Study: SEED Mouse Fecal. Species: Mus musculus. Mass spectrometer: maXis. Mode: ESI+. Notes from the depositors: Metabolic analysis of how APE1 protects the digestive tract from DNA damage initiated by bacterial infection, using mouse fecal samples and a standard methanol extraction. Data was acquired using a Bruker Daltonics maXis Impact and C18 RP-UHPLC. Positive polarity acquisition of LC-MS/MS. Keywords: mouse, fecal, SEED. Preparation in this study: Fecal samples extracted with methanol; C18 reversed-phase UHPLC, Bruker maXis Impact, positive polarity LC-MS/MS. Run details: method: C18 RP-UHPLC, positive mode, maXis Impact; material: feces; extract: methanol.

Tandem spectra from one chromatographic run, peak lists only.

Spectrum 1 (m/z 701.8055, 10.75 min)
123.0401 5; 137.0557 4; 181.0831 2; 193.0828 2; 195.0973 2; 197.0767 3; 209.0763 3; 237.1074 2; 253.1004 2; 255.1191 3; 271.1132 2; 329.1534 2; 369.1849 2; 385.1790 2; 397.1788 2; 698.6423 2; 699.5990 3; 701.8049 100

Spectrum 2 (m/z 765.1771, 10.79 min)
123.0403 3; 133.0855 1; 137.0555 2; 193.0834 1; 195.0982 1; 197.0775 2; 209.0760 1; 237.1083 1; 255.1198 2; 269.1341 1; 329.1575 2; 381.2308 1; 385.1813 1; 439.2704 1; 468.2959 1; 763.3500 1; 763.3935 2; 765.1775 100

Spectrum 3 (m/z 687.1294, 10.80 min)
123.0410 1; 137.0561 1; 197.0766 1; 329.1545 2; 380.2428 1; 389.2484 2; 409.2647 2; 438.2845 1; 447.2896 1; 467.3040 2; 496.3271 1; 505.3322 1; 525.3483 1; 621.4097 1; 679.4584 1; 685.4324 2; 685.5687 1; 687.1282 100

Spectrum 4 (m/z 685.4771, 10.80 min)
123.0409 79; 137.0556 74; 181.0821 55; 197.0779 54; 209.0768 57; 237.1082 69; 329.1524 80; 380.2426 53; 389.2469 76; 409.2621 78; 438.2834 81; 438.7860 50; 447.2865 62; 467.3029 70; 496.3242 92; 505.3292 75; 563.3734 58; 679.4520 100

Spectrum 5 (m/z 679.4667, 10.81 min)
117.0895 46; 123.0406 60; 186.1228 38; 197.0772 60; 329.1554 40; 351.2217 38; 380.2420 56; 389.2442 62; 409.2621 96; 438.2835 99; 438.7878 52; 447.2916 44; 467.3043 100; 467.8050 44; 496.3275 61; 505.3286 55; 525.3454 56; 563.3740 37

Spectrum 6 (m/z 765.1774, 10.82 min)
123.0400 3; 137.0554 2; 183.0603 1; 186.1225 1; 195.0984 2; 197.0764 3; 209.0776 2; 221.1138 1; 255.1167 3; 329.1528 2; 385.1791 2; 387.1950 1; 403.1895 2; 459.2186 1; 737.4935 1; 763.4030 2; 763.4960 2; 765.1769 100

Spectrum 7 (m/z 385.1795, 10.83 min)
121.0612 17; 123.0410 63; 137.0556 25; 179.0675 18; 179.1015 18; 181.0827 38; 183.0612 56; 195.0966 14; 197.0749 28; 209.0764 25; 211.0917 15; 225.0705 14; 237.1068 25; 251.1251 16; 253.1022 14; 255.1166 100; 383.1992 15; 385.1794 16

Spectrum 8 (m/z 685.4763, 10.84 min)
123.0407 100; 195.0975 66; 255.1189 84; 329.1531 70; 380.2422 73; 389.2463 81; 409.2641 92; 409.7644 59; 438.2843 85; 447.2874 88; 467.3041 93; 496.3240 62; 505.3286 64; 554.3682 60; 563.3730 76; 621.4078 79; 627.5597 58; 679.4536 89

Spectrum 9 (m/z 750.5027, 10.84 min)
123.0404 3; 137.0564 2; 175.1294 1; 181.0805 2; 195.0970 2; 197.0760 2; 207.0983 1; 209.0769 1; 211.0898 1; 237.1076 1; 255.1199 3; 329.1527 2; 385.1794 1; 387.1937 2; 403.1898 1; 475.8001 1; 505.3308 1; 750.5021 100

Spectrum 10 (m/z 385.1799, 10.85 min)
121.0605 17; 123.0402 77; 125.0210 16; 137.0568 24; 138.0638 17; 165.0508 10; 179.0656 14; 179.1021 10; 181.0817 38; 183.0611 49; 195.0984 15; 197.0754 23; 223.0902 11; 237.1069 18; 253.1001 13; 255.1184 100; 383.1994 11; 385.1820 10

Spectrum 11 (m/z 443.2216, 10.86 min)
121.0614 24; 123.0404 100; 137.0566 42; 177.0885 25; 181.0820 43; 183.0620 39; 193.0826 31; 195.0976 27; 197.0757 31; 209.0778 31; 235.1261 31; 237.1059 47; 237.1446 33; 251.1236 25; 255.1178 54; 295.1477 36; 311.1409 26; 443.2205 27

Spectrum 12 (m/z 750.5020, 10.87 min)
123.0412 3; 137.0570 3; 181.0814 2; 193.0817 1; 195.0974 2; 197.0760 4; 209.0771 2; 223.0910 1; 255.1180 2; 325.1582 1; 329.1534 3; 369.1844 1; 385.1762 2; 387.1917 1; 403.1918 2; 443.2249 1; 475.3037 1; 750.5015 100

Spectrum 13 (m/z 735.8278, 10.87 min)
117.0890 1; 123.0405 3; 195.0970 2; 197.0769 3; 211.0904 2; 255.1198 2; 329.1541 1; 341.1555 2; 357.1452 1; 387.1918 1; 403.1901 2; 415.1904 1; 467.3028 1; 482.3177 1; 686.7904 1; 687.1265 2; 687.4563 1; 735.8258 100

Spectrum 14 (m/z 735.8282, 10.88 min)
123.0402 3; 137.0551 1; 181.0827 1; 195.0979 2; 197.0748 1; 209.0770 1; 211.0929 2; 251.1235 1; 255.1184 1; 267.1206 1; 329.1506 2; 403.1915 1; 409.2604 1; 482.3055 1; 505.3347 1; 687.1339 2; 687.4606 1; 735.8273 100

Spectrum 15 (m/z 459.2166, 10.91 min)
121.0613 22; 123.0404 100; 137.0562 44; 179.0659 27; 181.0816 53; 183.0599 42; 193.0846 26; 195.0966 24; 197.0754 51; 223.0923 22; 235.1294 20; 237.1088 34; 253.1031 21; 255.1161 76; 269.1340 50; 329.1543 27; 403.2762 17; 457.3181 28

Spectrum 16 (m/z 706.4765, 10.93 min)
123.0406 7; 137.0565 3; 181.0817 3; 183.0608 3; 195.0978 2; 197.0767 4; 209.0762 4; 223.0912 2; 253.1029 2; 255.1194 4; 271.1100 2; 295.1508 2; 329.1538 6; 387.1947 4; 403.1927 4; 409.2615 3; 447.2910 3; 706.4759 100

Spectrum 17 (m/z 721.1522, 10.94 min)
123.0413 6; 137.0553 3; 181.0818 3; 195.0959 2; 197.0756 3; 209.0763 2; 211.0926 2; 223.0915 2; 235.1303 2; 237.1074 2; 255.1187 3; 329.1539 3; 403.1924 2; 415.1904 2; 718.7086 2; 719.3794 2; 719.4729 1; 721.1517 100

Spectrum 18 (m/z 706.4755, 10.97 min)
123.0404 3; 137.0559 2; 181.0828 2; 195.0960 1; 197.0768 2; 209.0744 1; 255.1168 2; 329.1537 3; 380.2446 1; 403.1895 1; 409.2651 2; 438.2839 1; 447.2906 2; 467.3029 2; 496.3255 2; 621.4120 1; 679.4576 1; 706.4749 100

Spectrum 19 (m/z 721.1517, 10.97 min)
123.0406 3; 137.0567 2; 181.0809 2; 193.0818 1; 195.0987 2; 197.0770 3; 209.0779 2; 211.0918 2; 237.1087 2; 255.1168 2; 295.1524 1; 311.1440 1; 329.1552 2; 387.1945 2; 403.1897 2; 409.2633 1; 685.4283 2; 721.1519 100

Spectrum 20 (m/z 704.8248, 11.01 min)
117.0910 48; 123.0407 59; 181.0822 51; 197.0764 54; 209.0762 48; 255.1202 57; 311.1434 46; 313.1972 49; 329.1557 97; 380.2422 69; 389.2498 71; 409.2614 100; 438.2817 79; 447.2888 77; 467.3069 68; 496.3209 59; 505.3282 56; 679.4570 57

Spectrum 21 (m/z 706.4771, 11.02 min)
123.0411 1; 175.1319 1; 255.1170 1; 329.1552 1; 380.2426 1; 389.2468 1; 409.2630 2; 438.2837 1; 447.2903 1; 467.3062 1; 467.8045 1; 496.3227 1; 505.3307 1; 525.3481 1; 563.3698 1; 621.4167 1; 679.4559 1; 706.4769 100

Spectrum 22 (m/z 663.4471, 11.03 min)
123.0410 24; 137.0557 13; 181.0810 11; 193.0826 8; 195.0979 10; 197.0761 16; 209.0749 10; 255.1192 9; 329.1527 22; 439.2007 35; 440.2051 9; 495.2629 100; 496.2658 33; 551.3224 66; 552.3277 31; 607.3865 34; 608.3882 16; 661.3297 9

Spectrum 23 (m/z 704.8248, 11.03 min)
117.0909 62; 123.0405 81; 137.0564 51; 195.0972 50; 197.0767 56; 255.1162 51; 329.1549 74; 380.2445 69; 389.2484 59; 409.2647 97; 438.2829 81; 447.2931 69; 467.3051 100; 496.3261 83; 505.3306 66; 525.3463 61; 563.3735 58; 679.4519 71

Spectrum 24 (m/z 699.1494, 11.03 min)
123.0411 55; 137.0564 35; 197.0771 41; 209.0770 40; 211.0930 35; 329.1519 35; 380.2428 46; 389.2502 53; 409.2606 59; 438.2831 73; 438.7864 42; 447.2903 62; 467.3034 100; 496.3240 61; 496.8290 38; 525.3473 55; 679.4507 38; 697.6325 39

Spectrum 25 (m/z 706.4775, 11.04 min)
123.0408 1; 197.0767 1; 329.1528 1; 380.2414 1; 387.1939 1; 389.2483 1; 409.2615 2; 438.2841 1; 438.7833 1; 447.2872 1; 467.3040 2; 505.3311 1; 525.3448 1; 554.3695 1; 563.3713 1; 621.4159 1; 679.4534 1; 706.4772 100

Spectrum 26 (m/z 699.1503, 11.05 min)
123.0407 73; 137.0567 58; 195.0981 54; 209.0769 49; 329.1541 50; 351.2212 49; 380.2422 86; 389.2473 59; 409.2621 87; 438.2833 100; 447.2909 80; 467.3065 96; 496.3250 90; 496.8284 44; 525.3475 48; 554.3707 52; 679.4592 47; 697.6196 50

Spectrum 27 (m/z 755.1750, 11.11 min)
123.0421 4; 137.0570 4; 179.1040 1; 181.0832 2; 193.0821 2; 195.0972 2; 197.0772 2; 209.0746 2; 211.0913 1; 237.1095 2; 255.1163 2; 267.1227 1; 397.1789 2; 706.1392 3; 706.4816 2; 706.8135 3; 753.3739 2; 755.1764 100

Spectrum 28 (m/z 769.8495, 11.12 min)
123.0413 6; 137.0559 3; 177.0853 2; 181.0815 2; 193.0832 2; 195.0977 2; 197.0786 2; 211.0935 3; 221.1143 2; 237.1062 2; 255.1189 2; 311.1433 2; 369.1896 2; 381.1833 2; 385.1820 2; 387.1933 2; 767.3741 3; 769.8502 100

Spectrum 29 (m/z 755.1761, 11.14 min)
123.0407 3; 137.0551 3; 181.0828 2; 193.0805 2; 195.0980 2; 197.0787 2; 209.0770 2; 211.0933 2; 223.0894 2; 237.1075 2; 253.1023 2; 255.1205 2; 311.1437 2; 329.1558 2; 367.1725 1; 397.1774 2; 453.2050 1; 755.1735 100

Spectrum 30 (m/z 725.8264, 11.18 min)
123.0410 5; 137.0568 4; 181.0839 2; 193.0837 2; 197.0780 3; 209.0774 3; 211.0935 3; 237.1078 3; 251.1235 2; 255.1185 3; 311.1442 3; 329.1534 3; 369.1832 2; 438.2884 2; 447.2883 2; 685.4297 12; 686.4315 5; 725.8252 100
